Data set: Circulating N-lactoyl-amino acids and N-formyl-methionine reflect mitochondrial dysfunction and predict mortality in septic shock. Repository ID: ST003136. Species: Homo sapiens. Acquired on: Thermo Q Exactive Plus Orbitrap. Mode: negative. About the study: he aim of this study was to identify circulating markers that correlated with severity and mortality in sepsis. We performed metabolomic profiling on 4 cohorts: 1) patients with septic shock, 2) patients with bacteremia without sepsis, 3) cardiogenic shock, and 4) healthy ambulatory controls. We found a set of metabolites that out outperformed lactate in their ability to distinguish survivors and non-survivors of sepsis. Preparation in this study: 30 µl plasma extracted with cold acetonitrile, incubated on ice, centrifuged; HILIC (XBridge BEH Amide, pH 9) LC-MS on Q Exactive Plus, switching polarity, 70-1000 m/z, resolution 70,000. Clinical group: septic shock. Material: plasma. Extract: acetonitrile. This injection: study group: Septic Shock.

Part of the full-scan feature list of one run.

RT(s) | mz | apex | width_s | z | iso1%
346 | 649.010 | 2.7e6 | 9 | 1 | 16
346 | 320.034 | 2.6e6 | 6 | 1 | 12
346 | 322.041 | 2.5e6 | 6 | - | -
346 | 404.044 | 2.2e6 | 6 | - | -
346 | 402.037 | 2.1e6 | 6 | - | -
346 | 238.031 | 1.7e6 | 5 | - | -
346 | 240.038 | 1.6e6 | 6 | - | -
347 | 141.011 | 5.8e6 | 7 | - | -
347 | 141.009 | 2.6e6 | 16 | - | -
347 | 140.960 | 1.7e6 | 7 | - | -
349 | 634.039 | 3.6e6 | 20 | - | -
351 | 141.017 | 9.7e8 | 33 | 1 | 4
351 | 127.001 | 4.5e6 | 34 | 1 | 6
351 | 797.042 | 2.9e6 | 18 | 1 | 28
352 | 341.109 | 1.2e7 | 5 | 1 | 12
352 | 401.130 | 9.2e6 | 5 | 1 | 14
352 | 483.133 | 4.5e6 | 5 | 1 | 19
352 | 206.005 | 2.2e6 | 33 | - | -
352 | 423.112 | 1.9e6 | 5 | - | -
352 | 225.024 | 1.9e6 | 33 | - | -
353 | 141.074 | 2.3e6 | 9 | - | -
353 | 141.008 | 1.4e6 | 16 | - | -
354 | 145.062 | 1.6e7 | 6 | 1 | 6
354 | 227.065 | 1.4e7 | 6 | 1 | 8
354 | 141.011 | 6.1e6 | 16 | - | -
354 | 309.068 | 4.4e6 | 6 | 1 | 12
354 | 141.024 | 2.8e6 | 33 | - | -
355 | 391.071 | 3.8e6 | 6 | 1 | 11
355 | 473.074 | 2.3e6 | 6 | - | -
356 | 154.062 | 1.4e6 | 13 | - | -
359 | 189.048 | 7.1e6 | 7 | - | -
359 | 107.045 | 4.0e6 | 6 | - | -
359 | 255.071 | 1.9e6 | 6 | - | -
360 | 173.068 | 3.8e6 | 6 | - | -
360 | 186.038 | 2.5e6 | 7 | - | -
360 | 239.077 | 1.7e6 | 6 | - | -
362 | 141.072 | 1.9e6 | 8 | - | -
363 | 193.035 | 6.8e6 | 5 | 1 | 5
363 | 275.039 | 3.3e6 | 6 | 1 | 9
363 | 215.067 | 1.8e6 | 5 | - | -
366 | 146.046 | 4.2e6 | 3 | - | -
366 | 168.028 | 1.7e6 | 6 | - | -
366 | 250.031 | 1.6e6 | 5 | - | -
367 | 141.012 | 5.9e6 | 25 | - | -
368 | 122.022 | 2.1e6 | 34 | - | -
369 | 263.013 | 1.5e7 | 32 | - | -
369 | 141.012 | 6.1e6 | 14 | - | -
369 | 410.987 | 5.9e6 | 30 | - | -
369 | 141.022 | 5.1e6 | 30 | - | -
369 | 291.008 | 1.6e6 | 32 | - | -
370 | 551.033 | 3.7e7 | 32 | - | -
370 | 470.033 | 9.4e6 | 32 | 1 | 24
370 | 656.997 | 6.5e6 | 11 | 1 | 18
370 | 141.072 | 1.8e6 | 5 | - | -
370 | 879.044 | 1.6e6 | 8 | 1 | 31
370 | 615.995 | 1.6e6 | 10 | - | -
371 | 140.961 | 2.7e6 | 10 | - | -
371 | 278.037 | 1.9e6 | 6 | - | -
372 | 174.052 | 5.1e6 | 5 | 1 | 7
372 | 141.074 | 1.9e6 | 5 | - | -
372 | 140.962 | 1.6e6 | 8 | - | -
374 | 305.023 | 2.2e8 | 32 | 1 | 8
374 | 223.020 | 1.6e8 | 33 | 1 | 7
374 | 387.027 | 1.4e8 | 32 | 1 | 11
374 | 469.030 | 7.2e7 | 32 | - | -
374 | 124.002 | 3.1e7 | 33 | 1 | 3
374 | 633.036 | 1.8e7 | 10 | - | -
374 | 345.016 | 1.6e7 | 32 | 1 | 10
374 | 427.019 | 9.7e6 | 32 | - | -
374 | 715.039 | 9.4e6 | 9 | 1 | 21
374 | 143.021 | 8.4e6 | 8 | - | -
374 | 574.994 | 7.8e6 | 30 | - | -
374 | 141.012 | 6.6e6 | 8 | 1 | 4
374 | 552.036 | 5.9e6 | 32 | 1 | 24
374 | 492.991 | 5.7e6 | 32 | 1 | 14
374 | 509.022 | 5.5e6 | 31 | 1 | 14
374 | 739.000 | 4.7e6 | 9 | 1 | 18
374 | 797.042 | 3.6e6 | 9 | - | -
374 | 821.003 | 2.9e6 | 9 | 1 | 25
374 | 903.006 | 2.3e6 | 9 | 1 | 29
374 | 288.008 | 2.1e6 | 32 | - | -
374 | 141.026 | 1.7e6 | 11 | - | -
374 | 370.011 | 1.7e6 | 10 | - | -
374 | 591.025 | 1.7e6 | 22 | - | -
374 | 709.979 | 1.4e6 | 9 | - | -
375 | 181.009 | 2.3e7 | 34 | - | -
375 | 99.007 | 1.6e7 | 37 | 1 | 3
376 | 279.092 | 3.6e6 | 5 | - | -
376 | 246.981 | 3.2e6 | 20 | 1 | 6
376 | 263.097 | 2.7e6 | 3 | - | -
376 | 328.984 | 2.5e6 | 24 | - | -
377 | 179.056 | 7.4e7 | 5 | 1 | 7
377 | 239.077 | 4.0e7 | 6 | 1 | 9
377 | 193.035 | 4.0e6 | 3 | - | -
377 | 161.046 | 3.3e6 | 6 | 1 | 7
377 | 215.033 | 2.4e6 | 5 | - | -
377 | 222.062 | 2.4e6 | 6 | 1 | 6
377 | 83.025 | 2.1e6 | 5 | - | -
377 | 155.002 | 1.5e6 | 33 | - | -
377 | 107.046 | 1.4e6 | 6 | - | -
378 | 195.051 | 9.0e6 | 14 | 1 | 6
378 | 154.062 | 5.2e6 | 5 | - | -
378 | 145.062 | 1.7e6 | 7 | - | -
379 | 313.053 | 8.3e7 | 6 | 1 | 19
379 | 156.023 | 2.2e7 | 6 | 2 | 15
379 | 335.035 | 2.1e7 | 6 | 1 | 18
379 | 291.084 | 5.6e6 | 5 | 1 | 12
379 | 417.038 | 4.1e6 | 6 | 1 | 24
379 | 136.033 | 3.6e6 | 7 | 1 | 4
379 | 157.022 | 2.8e6 | 6 | 2 | 13
379 | 375.027 | 2.1e6 | 6 | 1 | 19
379 | 627.113 | 1.6e6 | 4 | 1 | 44
379 | 499.041 | 1.5e6 | 6 | 1 | 25
381 | 343.995 | 4.7e6 | 5 | 1 | 10
381 | 315.042 | 3.4e6 | 6 | 1 | 9
381 | 133.014 | 2.3e6 | 7 | 1 | 5
383 | 396.115 | 1.6e6 | 6 | 1 | 13
384 | 327.058 | 2.6e6 | 6 | 1 | 13
384 | 112.937 | 1.6e6 | 5 | - | -
390 | 136.033 | 3.4e6 | 4 | - | -
390 | 315.042 | 2.8e6 | 5 | 1 | 10
391 | 200.945 | 1.9e6 | 8 | - | -
393 | 96.960 | 3.6e8 | 6 | 1 | 0
393 | 194.928 | 1.6e8 | 5 | - | -
393 | 196.923 | 1.5e7 | 5 | - | -
393 | 216.909 | 1.2e7 | 5 | - | -
393 | 118.942 | 6.3e6 | 7 | - | -
393 | 176.917 | 2.9e6 | 4 | - | -
393 | 178.963 | 2.9e6 | 6 | - | -
393 | 336.859 | 2.7e6 | 5 | - | -
393 | 196.931 | 2.7e6 | 4 | - | -
393 | 97.960 | 2.7e6 | 5 | - | -
393 | 195.927 | 2.6e6 | 5 | - | -
393 | 79.957 | 1.7e6 | 4 | - | -
393 | 112.937 | 1.5e6 | 6 | - | -
395 | 174.937 | 3.3e6 | 7 | - | -
396 | 129.019 | 6.3e6 | 6 | 1 | 6
396 | 173.009 | 3.6e6 | 6 | 1 | 7
396 | 85.030 | 2.9e6 | 6 | - | -
397 | 135.030 | 3.6e6 | 5 | - | -
397 | 136.033 | 2.7e6 | 6 | - | -
397 | 195.051 | 2.5e6 | 5 | - | -
397 | 315.042 | 1.7e6 | 6 | - | -
397 | 133.014 | 1.7e6 | 6 | - | -
399 | 289.068 | 1.4e6 | 4 | - | -
400 | 389.051 | 2.5e7 | 5 | 1 | 10
401 | 313.065 | 1.1e7 | 6 | 1 | 12
401 | 605.157 | 2.8e6 | 5 | - | -
402 | 291.084 | 1.2e9 | 6 | 1 | 11
402 | 621.121 | 1.5e7 | 6 | 1 | 20
402 | 145.038 | 9.2e6 | 6 | 1 | 2
402 | 583.174 | 4.2e6 | 5 | 1 | 24
402 | 72.772 | 3.5e6 | 6 | - | -
402 | 273.073 | 2.3e6 | 6 | 1 | 15
402 | 247.094 | 2.2e6 | 6 | 1 | 11
402 | 913.212 | 1.7e6 | 5 | 1 | 34
402 | 123.043 | 1.7e6 | 6 | - | -
403 | 329.031 | 1.9e8 | 5 | 1 | 10
403 | 164.012 | 1.3e8 | 5 | 2 | 12
403 | 659.068 | 5.5e6 | 5 | 1 | 25
403 | 351.012 | 4.7e6 | 6 | 1 | 10
403 | 329.532 | 4.5e6 | 5 | - | -
403 | 333.023 | 3.7e6 | 6 | 1 | 12
403 | 494.049 | 3.5e6 | 3 | - | -
403 | 166.008 | 2.9e6 | 5 | 2 | 12
407 | 205.035 | 5.4e6 | 9 | 1 | 8
407 | 237.007 | 1.8e6 | 9 | 1 | 9
411 | 191.020 | 4.4e7 | 16 | 1 | 7
411 | 343.053 | 1.5e6 | 6 | 1 | 12
413 | 111.009 | 2.4e6 | 17 | 1 | 6
414 | 135.030 | 1.8e6 | 12 | - | -
415 | 147.030 | 5.9e6 | 8 | 1 | 5
417 | 343.995 | 1.0e7 | 18 | 1 | 11
418 | 135.030 | 2.4e6 | 5 | - | -
421 | 315.042 | 2.8e6 | 40 | 1 | 11
423 | 135.030 | 2.9e6 | 5 | - | -
425 | 239.017 | 2.0e6 | 20 | 1 | 6
425 | 195.051 | 2.0e6 | 93 | 1 | 7
439 | 96.970 | 2.0e6 | 30 | - | -
450 | 96.970 | 2.1e6 | 15 | - | -
460 | 172.958 | 1.6e6 | 19 | - | -
467 | 96.970 | 2.3e6 | 17 | - | -
471 | 172.958 | 1.8e6 | 10 | - | -
485 | 173.104 | 1.9e6 | 16 | 1 | 6
492 | 145.098 | 3.2e6 | 15 | 1 | 6
495 | 172.958 | 2.4e6 | 28 | - | -
502 | 96.970 | 2.2e6 | 10 | - | -
509 | 172.958 | 2.4e6 | 14 | - | -
510 | 96.970 | 2.3e6 | 14 | - | -
538 | 291.084 | 3.6e6 | 65 | - | -
538 | 155.002 | 1.4e6 | 21 | - | -
549 | 343.995 | 2.1e7 | 61 | 1 | 12
557 | 151.026 | 1.4e6 | 5 | - | -
577 | 141.017 | 2.5e6 | 27 | - | -
580 | 172.958 | 2.8e6 | 65 | - | -
591 | 172.958 | 3.2e6 | 9 | - | -
598 | 141.017 | 2.5e6 | 18 | - | -
599 | 172.958 | 3.3e6 | 9 | - | -
606 | 172.958 | 3.5e6 | 5 | - | -
606 | 141.017 | 2.6e6 | 5 | - | -
624 | 172.958 | 3.5e6 | 18 | - | -
637 | 172.958 | 3.7e6 | 21 | - | -
637 | 141.017 | 2.6e6 | 119 | - | -
657 | 96.970 | 1.6e6 | 7 | - | -
660 | 96.970 | 1.6e6 | 7 | - | -
663 | 172.958 | 3.7e6 | 18 | - | -
670 | 172.958 | 3.8e6 | 8 | - | -
680 | 172.958 | 3.6e6 | 9 | - | -
680 | 96.970 | 1.7e6 | 17 | - | -
685 | 172.958 | 3.5e6 | 7 | - | -
685 | 96.970 | 1.7e6 | 5 | - | -
693 | 172.958 | 3.5e6 | 13 | - | -
697 | 96.970 | 1.7e6 | 13 | - | -
707 | 96.970 | 1.6e6 | 22 | - | -
713 | 172.958 | 3.6e6 | 14 | - | -
735 | 172.958 | 3.6e6 | 13 | - | -
764 | 172.958 | 4.0e6 | 29 | - | -
777 | 172.958 | 4.4e6 | 13 | - | -
788 | 141.017 | 2.0e6 | 41 | - | -
793 | 172.958 | 4.8e6 | 21 | - | -
818 | 172.958 | 5.5e6 | 20 | - | -
823 | 172.958 | 5.6e6 | 5 | 1 | 0
823 | 141.017 | 1.7e6 | 5 | - | -
841 | 172.958 | 6.5e6 | 17 | - | -
847 | 172.958 | 6.7e6 | 7 | 1 | 0
852 | 141.017 | 1.8e6 | 29 | - | -
855 | 255.233 | 1.4e6 | 5 | 1 | 16
862 | 172.958 | 8.5e6 | 9 | - | -
865 | 172.958 | 8.7e6 | 13 | - | -
869 | 141.017 | 2.5e6 | 51 | - | -
875 | 94.981 | 1.8e6 | 19 | - | -
890 | 172.958 | 8.9e6 | 34 | - | -
891 | 94.981 | 2.5e6 | 17 | - | -
899 | 94.981 | 2.7e6 | 8 | - | -
911 | 94.981 | 3.3e6 | 12 | - | -
